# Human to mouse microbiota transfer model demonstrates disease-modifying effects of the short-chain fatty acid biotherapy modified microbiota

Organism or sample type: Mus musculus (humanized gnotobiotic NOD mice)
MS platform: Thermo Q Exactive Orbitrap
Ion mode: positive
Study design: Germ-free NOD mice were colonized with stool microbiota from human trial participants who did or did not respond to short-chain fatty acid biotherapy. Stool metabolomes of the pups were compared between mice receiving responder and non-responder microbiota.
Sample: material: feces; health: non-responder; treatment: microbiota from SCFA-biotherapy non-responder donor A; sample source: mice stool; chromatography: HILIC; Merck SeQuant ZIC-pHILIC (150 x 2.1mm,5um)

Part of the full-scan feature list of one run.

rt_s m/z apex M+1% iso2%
951 371.1815 1.2e7 19 -
951 311.1607 7.3e6 - -
952 159.0769 3.9e7 7 -
954 214.0595 1.4e7 8 7
955 192.1601 1.7e7 11 -
955 323.1453 6.6e6 - -
957 106.0501 8.3e6 5 -
957 370.1729 5.4e6 - -
962 360.1496 1.5e7 - -
964 230.1869 6.2e7 12 -
964 288.0938 7.7e6 16 -
965 281.1501 1.9e7 15 -
966 218.1505 1.9e7 - -
966 375.1765 1.7e7 20 5
966 257.1502 6.0e6 17 -
967 427.2449 7.8e6 26 -
969 246.1566 3.0e7 10 -
970 381.0800 1.3e7 - -
973 329.1713 1.9e7 17 2
974 134.0815 3.0e7 - -
976 116.0709 7.5e6 7 -
984 262.1518 6.5e6 - -
985 383.2296 7.9e6 23 -
989 168.0297 1.3e7 10 -
989 262.1401 7.1e6 12 4
991 180.0872 6.3e6 6 -
994 297.1450 8.7e7 17 2
994 276.1196 2.1e7 11 -
994 369.2139 7.8e6 19 4
994 263.1607 6.7e6 - -
998 301.1514 1.0e7 - -
1005 176.8759 5.8e6 - -
1005 249.1451 9.0e6 13 -
1007 391.1714 5.9e7 19 4
1009 202.1319 6.2e6 22 -
1011 219.1345 3.2e7 9 -
1011 232.1410 2.0e7 7 -
1011 543.1336 5.8e6 - -
1012 522.2040 1.0e7 23 -
1013 247.1407 1.8e7 10 -
1013 448.2048 1.1e7 22 -
1020 291.1678 5.5e6 15 -
1026 319.1617 6.1e7 14 -
1026 357.1177 1.4e7 16 8
1026 187.1448 8.1e6 11 -
1026 250.0516 7.4e6 - -
1027 265.1301 9.8e6 - -
1030 684.2564 6.3e6 29 -
1039 146.1543 1.1e7 10 -
1049 309.1662 2.3e7 15 -
1050 366.1413 1.3e7 17 3
1050 216.1475 7.7e6 23 -
1053 301.1512 9.9e6 16 -
1057 404.2148 6.1e6 - -
1062 205.1189 2.2e7 10 -
1063 321.1775 6.5e6 - -
1063 235.1294 6.1e6 - -
1071 276.1196 6.0e6 13 17
1084 148.1335 6.4e8 8 -
1084 294.1816 9.6e6 17 -
1084 220.1549 5.5e6 - -
1087 148.1239 5.4e6 - -
1096 337.1723 9.7e6 18 -
1100 246.1816 9.8e7 12 -
1119 247.1657 7.6e6 - -
1123 375.2129 7.4e6 - -
1131 227.1760 1.1e7 - -
1135 355.2231 5.6e6 23 -
1142 133.0974 6.0e6 7 -
1147 351.1763 1.1e7 16 -
1153 183.1134 5.7e6 10 -
1159 346.1766 8.0e6 - -
1168 319.1622 5.7e6 - -
1173 226.1555 2.7e7 12 -
1177 315.1708 2.1e7 - -
1181 340.7616 1.9e7 6 -
1184 340.2599 4.1e7 - -
1189 195.1134 7.9e6 - -
1190 212.1399 5.7e7 10 1
1192 128.1072 7.8e6 - -
1193 145.1339 6.0e7 7 -
1193 237.1603 2.0e7 15 -
1193 267.1710 7.2e6 - -
1196 373.2338 6.0e6 24 -
1199 375.1919 3.3e7 23 4
1199 341.2075 1.7e7 20 3
1199 288.2287 7.1e6 - -
1200 227.1396 2.5e7 11 -
1200 144.6181 2.0e7 - -
1204 252.1712 7.1e6 - -
1210 361.1974 1.4e7 20 5
1212 197.1291 6.9e6 - -
1219 356.2185 7.4e6 19 -
1221 398.1924 8.3e6 22 -
1223 294.1816 8.8e6 18 -
1224 238.1554 1.7e7 12 -
1226 309.1660 5.9e6 - -
1227 151.6259 4.7e8 15 -
1230 152.6291 6.9e6 17 -
1231 253.1552 3.8e7 15 -
1238 315.1552 6.2e6 - -
1241 104.1072 9.6e7 6 -
1242 331.1660 7.7e6 - -
1243 223.1447 3.1e7 13 -
1243 257.1501 2.3e7 - -
1246 175.1447 1.2e7 - -
1247 131.1182 1.2e8 6 -
1247 114.0916 1.8e7 7 -
1248 120.1022 8.3e6 - -
1250 203.1509 6.2e7 9 -
1251 292.1661 1.9e7 16 -
1252 328.1872 4.0e7 17 -
1255 283.1657 5.4e6 - -
1256 391.1870 2.1e7 24 5
1256 266.1608 1.7e7 11 -
1256 323.1603 6.6e6 - -
1257 317.1710 2.1e7 17 -
1257 205.1553 1.5e7 10 -
1257 382.1978 8.6e6 - -
1257 183.1134 8.1e6 12 -
1257 353.2187 7.7e6 19 -
1258 347.1818 1.1e7 19 -
1259 343.1866 1.0e7 22 -
1259 358.1976 6.0e6 16 -
1260 383.2292 7.0e6 - -
1261 414.2030 1.6e7 29 -
1263 447.2570 1.5e7 23 4
1264 287.1606 2.9e7 13 -
1264 400.2083 2.6e7 21 4
1264 313.1763 2.2e7 18 -
1264 329.2188 2.1e7 16 -
1264 189.1604 1.8e7 11 -
1266 209.1291 1.0e7 11 -
1266 285.1450 6.6e6 19 -
1268 365.1824 1.4e7 23 -
1269 418.2189 8.1e6 - -
1270 239.1394 2.5e8 14 1
1270 311.1606 9.0e6 17 -
1271 213.1239 1.6e8 12 1
1271 278.1504 1.1e7 24 -
1273 269.1501 1.3e7 - -
1274 243.1344 3.8e7 - -
1274 344.1820 1.0e7 - -
1276 305.1614 1.5e7 - -
1278 314.1717 1.3e7 15 -
1280 434.2140 1.5e7 20 4
1282 299.1606 6.0e7 16 -
1284 329.1711 1.7e7 17 -
1285 333.1660 1.4e8 16 3
1285 363.1766 3.8e7 17 -
1285 381.1874 5.9e6 - -
1286 246.1817 4.7e7 12 -
1286 273.1449 4.3e7 10 -
1288 133.0975 6.3e6 8 -
1289 197.1291 1.1e7 - -
1289 182.1029 5.8e6 8 -
1290 225.1239 1.4e7 12 -
1290 301.1399 1.3e7 15 -
1291 289.1518 7.5e6 14 -
1292 319.1620 6.4e7 - -
1294 399.1885 6.2e6 - -
1295 320.1655 8.8e6 - -
1296 303.1553 2.9e8 15 -
1296 360.1651 1.2e7 19 -
1296 407.1295 9.5e6 21 7
1300 180.0872 7.9e6 - -
1301 161.1289 1.1e7 8 4
1304 481.2039 5.5e6 25 7
1305 259.1293 1.5e7 12 2
1308 376.1722 7.2e6 17 -
1315 349.1610 5.0e7 17 3
1315 229.1188 3.2e7 10 -
1316 219.1345 1.4e7 11 -
1316 289.1396 1.3e7 16 -
1316 234.1342 6.1e6 12 -
1318 123.0406 6.8e6 - -
1321 319.1501 2.3e8 15 2
1322 423.1245 8.6e6 21 6
1325 199.1084 4.4e7 10 1
1326 185.1403 7.2e6 - -
1333 147.1132 1.5e8 7 1
1333 130.0866 4.2e7 7 -
1353 378.1764 1.1e7 - -
1354 204.1349 8.0e6 9 -
1390 250.1291 5.9e6 - -
1408 175.1194 4.5e8 6 -
1408 185.1278 9.2e6 - -
1443 123.0555 3.8e7 7 -
1444 255.0978 9.5e7 12 2
1444 132.1134 1.2e7 - -
1444 218.1141 7.0e6 - -
1629 212.0956 8.9e7 8 5
1648 276.1963 4.8e7 21 -
1648 200.2015 6.2e6 13 -
1649 227.1759 1.2e8 - -
1649 341.2628 3.3e7 4 -
1649 455.3502 9.6e6 13 -
1649 163.0758 9.4e6 15 -
1649 341.7644 5.9e6 21 -
1651 239.1284 1.1e7 15 -
1652 453.3443 2.3e8 29 -
1652 228.1793 1.5e7 8 -
1652 471.3742 1.2e7 - -
1653 340.2598 3.4e8 41 -
1656 470.3709 4.1e7 - -
1657 679.5118 7.5e7 43 9
1657 696.5387 9.1e6 43 14
1708 453.8458 6.6e6 - -
1710 276.7284 6.3e6 - -
